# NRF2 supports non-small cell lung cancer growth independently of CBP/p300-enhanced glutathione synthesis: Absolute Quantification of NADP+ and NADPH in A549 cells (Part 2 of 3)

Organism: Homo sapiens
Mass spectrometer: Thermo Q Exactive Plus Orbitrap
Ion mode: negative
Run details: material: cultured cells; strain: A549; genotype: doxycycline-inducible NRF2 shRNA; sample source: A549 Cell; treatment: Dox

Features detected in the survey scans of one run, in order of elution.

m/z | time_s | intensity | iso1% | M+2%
426.023 | 348 | 5.7e4 | - | -
155.947 | 348 | 1.8e6 | - | -
173.958 | 348 | 1.3e6 | - | -
76.970 | 348 | 3.3e5 | - | -
172.951 | 348 | 9.8e4 | - | -
61.018 | 348 | 1.9e6 | - | -
132.982 | 348 | 3.9e5 | - | -
293.486 | 349 | 6.2e4 | 41 | -
94.981 | 350 | 1.1e6 | - | -
527.971 | 350 | 5.2e5 | 12 | -
603.958 | 350 | 2.5e5 | - | -
154.942 | 350 | 1.2e5 | - | -
523.991 | 350 | 8.8e4 | - | -
549.954 | 350 | 1.2e5 | - | -
521.008 | 350 | 7.2e4 | - | -
173.958 | 350 | 1.4e6 | - | -
172.951 | 350 | 1.1e5 | - | -
61.018 | 351 | 1.8e6 | - | -
94.981 | 351 | 1.1e6 | - | -
155.947 | 351 | 1.8e6 | - | -
175.043 | 351 | 1.5e6 | - | -
132.982 | 351 | 3.6e5 | - | -
60.017 | 352 | 1.9e6 | - | -
94.981 | 352 | 1.1e6 | - | -
76.970 | 352 | 3.0e5 | - | -
60.017 | 353 | 1.7e6 | - | -
154.954 | 353 | 1.2e5 | - | -
155.947 | 355 | 1.7e6 | - | -
94.981 | 355 | 1.1e6 | - | -
76.970 | 355 | 3.1e5 | - | -
141.012 | 355 | 2.1e5 | - | -
60.017 | 356 | 1.8e6 | - | -
61.018 | 356 | 1.8e6 | - | -
175.043 | 356 | 1.4e6 | - | -
154.942 | 356 | 1.2e5 | - | -
60.017 | 357 | 1.7e6 | - | -
61.018 | 357 | 1.8e6 | - | -
94.981 | 357 | 1.1e6 | - | -
132.982 | 357 | 3.3e5 | - | -
155.947 | 358 | 1.8e6 | - | -
173.958 | 358 | 1.2e6 | - | -
94.981 | 359 | 1.1e6 | - | -
61.018 | 359 | 1.8e6 | - | -
76.970 | 359 | 2.9e5 | - | -
155.947 | 360 | 1.8e6 | - | -
61.018 | 361 | 1.9e6 | - | -
76.970 | 361 | 3.3e5 | - | -
209.041 | 361 | 6.8e4 | 34 | -
60.017 | 362 | 1.6e6 | 4 | -
60.017 | 363 | 1.9e6 | - | -
155.947 | 364 | 1.8e6 | - | -
61.018 | 364 | 1.9e6 | - | -
94.981 | 364 | 1.1e6 | - | -
99.007 | 364 | 1.9e5 | - | -
132.982 | 364 | 3.8e5 | - | -
175.043 | 365 | 1.4e6 | - | -
155.947 | 366 | 1.8e6 | - | -
61.021 | 366 | 6.7e4 | - | -
173.958 | 366 | 1.2e6 | - | -
154.941 | 366 | 1.4e5 | - | -
154.955 | 366 | 1.1e5 | - | -
172.951 | 366 | 9.7e4 | - | -
172.088 | 367 | 2.0e6 | - | -
132.982 | 367 | 3.8e5 | - | -
76.970 | 368 | 2.9e5 | - | -
60.017 | 368 | 1.7e6 | - | -
94.981 | 370 | 1.1e6 | - | -
154.954 | 370 | 1.1e5 | - | -
61.018 | 371 | 1.8e6 | - | -
76.970 | 371 | 2.8e5 | - | -
142.017 | 371 | 6.4e4 | - | -
61.018 | 373 | 1.8e6 | - | -
76.970 | 374 | 3.3e5 | - | -
155.947 | 374 | 1.8e6 | - | -
60.017 | 374 | 1.8e6 | - | -
175.043 | 374 | 1.5e6 | - | -
173.958 | 374 | 1.2e6 | - | -
154.954 | 374 | 1.1e5 | - | -
132.982 | 374 | 3.9e5 | - | -
61.018 | 375 | 1.8e6 | - | -
60.017 | 375 | 1.7e6 | - | -
142.017 | 375 | 5.7e4 | - | -
173.958 | 376 | 1.3e6 | - | -
94.981 | 376 | 1.2e6 | - | -
174.955 | 376 | 8.1e5 | - | -
175.043 | 377 | 1.4e6 | - | -
60.017 | 377 | 1.8e6 | - | -
120.022 | 377 | 6.4e4 | - | -
155.947 | 378 | 1.8e6 | - | -
61.018 | 379 | 1.9e6 | - | -
94.981 | 379 | 1.1e6 | - | -
141.012 | 379 | 2.2e5 | - | -
76.970 | 381 | 3.1e5 | - | -
60.017 | 381 | 1.5e6 | - | -
173.958 | 381 | 1.1e6 | - | -
61.018 | 382 | 1.9e6 | - | -
60.017 | 382 | 1.7e6 | 3 | -
155.002 | 382 | 3.8e5 | - | -
61.018 | 383 | 1.8e6 | - | -
60.017 | 383 | 1.7e6 | - | -
61.018 | 384 | 1.9e6 | - | -
216.989 | 384 | 9.8e4 | - | -
172.951 | 384 | 8.8e4 | - | -
82.954 | 384 | 8.6e4 | - | -
175.043 | 384 | 1.5e6 | - | -
173.958 | 384 | 1.2e6 | - | -
94.981 | 384 | 1.1e6 | - | -
61.989 | 385 | 9.8e5 | - | -
388.945 | 385 | 7.5e4 | - | -
142.017 | 385 | 7.2e4 | - | -
330.948 | 385 | 7.0e4 | - | -
155.947 | 385 | 1.8e6 | - | -
60.017 | 386 | 1.7e6 | - | -
76.970 | 386 | 3.0e5 | - | -
141.012 | 386 | 2.2e5 | - | -
172.952 | 387 | 9.2e4 | - | -
60.017 | 388 | 1.8e6 | - | -
61.018 | 388 | 1.8e6 | - | -
155.947 | 389 | 1.8e6 | - | -
94.981 | 389 | 1.1e6 | - | -
76.970 | 389 | 3.2e5 | - | -
172.951 | 390 | 8.7e4 | - | -
61.021 | 391 | 6.4e4 | - | -
141.023 | 391 | 2.0e5 | - | -
141.025 | 392 | 8.3e4 | - | -
76.970 | 393 | 3.0e5 | - | -
61.018 | 394 | 1.9e6 | - | -
94.981 | 394 | 1.1e6 | - | -
155.947 | 394 | 1.7e6 | - | -
175.043 | 395 | 1.5e6 | - | -
172.951 | 395 | 9.3e4 | - | -
60.017 | 395 | 1.6e6 | - | -
173.958 | 396 | 1.2e6 | - | -
60.017 | 396 | 1.8e6 | 2 | -
155.947 | 396 | 1.7e6 | - | -
175.043 | 396 | 1.4e6 | - | -
132.982 | 396 | 4.0e5 | - | -
61.018 | 398 | 1.8e6 | - | -
76.970 | 398 | 2.9e5 | - | -
141.012 | 398 | 2.3e5 | - | -
142.017 | 398 | 1.2e5 | - | -
61.018 | 398 | 1.9e6 | - | -
60.017 | 399 | 1.7e6 | - | -
76.970 | 400 | 3.0e5 | - | -
172.951 | 400 | 9.4e4 | - | -
175.043 | 400 | 1.4e6 | - | -
94.981 | 400 | 1.1e6 | - | -
78.959 | 401 | 9.4e4 | - | -
155.947 | 401 | 1.7e6 | - | -
142.017 | 402 | 1.4e5 | - | -
61.018 | 402 | 1.7e6 | - | -
60.017 | 402 | 1.7e6 | 3 | -
173.958 | 402 | 1.1e6 | - | -
172.951 | 403 | 8.7e4 | - | -
60.017 | 403 | 1.8e6 | 3 | -
175.043 | 403 | 1.4e6 | - | -
83.025 | 403 | 1.9e5 | - | -
60.017 | 404 | 1.7e6 | - | -
142.017 | 404 | 1.6e5 | - | -
60.017 | 405 | 1.7e6 | - | -
173.958 | 405 | 1.1e6 | - | -
120.022 | 405 | 2.2e5 | - | -
94.981 | 405 | 1.1e6 | - | -
76.970 | 405 | 3.1e5 | - | -
61.989 | 405 | 9.6e5 | - | -
76.970 | 406 | 3.0e5 | - | -
172.951 | 406 | 9.1e4 | - | -
61.018 | 407 | 1.8e6 | - | -
60.017 | 407 | 1.7e6 | 4 | -
94.981 | 407 | 1.1e6 | - | -
155.947 | 407 | 1.7e6 | - | -
132.982 | 407 | 4.0e5 | - | -
60.017 | 408 | 1.7e6 | 4 | -
76.970 | 408 | 3.0e5 | - | -
141.012 | 408 | 2.3e5 | - | -
142.017 | 409 | 4.5e5 | - | -
279.461 | 409 | 6.4e4 | - | -
164.012 | 409 | 1.2e6 | - | -
76.970 | 410 | 2.8e5 | - | -
173.958 | 410 | 1.1e6 | - | -
521.984 | 410 | 4.3e5 | 14 | -
61.018 | 411 | 1.8e6 | - | -
78.959 | 411 | 1.2e5 | - | -
94.981 | 411 | 1.1e6 | - | -
155.947 | 411 | 1.7e6 | - | -
120.022 | 411 | 8.1e5 | - | -
60.017 | 412 | 1.9e6 | 3 | -
61.018 | 412 | 1.9e6 | - | -
216.989 | 412 | 9.8e4 | - | -
155.947 | 413 | 1.9e6 | - | -
173.958 | 413 | 1.1e6 | - | -
94.981 | 413 | 1.1e6 | - | -
76.970 | 413 | 3.4e5 | - | -
172.952 | 413 | 9.4e4 | - | -
543.967 | 413 | 8.3e4 | - | -
61.018 | 413 | 1.8e6 | - | -
120.022 | 413 | 1.0e6 | 1 | -
60.017 | 414 | 1.9e6 | - | -
285.041 | 415 | 5.3e5 | - | -
241.051 | 415 | 2.2e5 | - | -
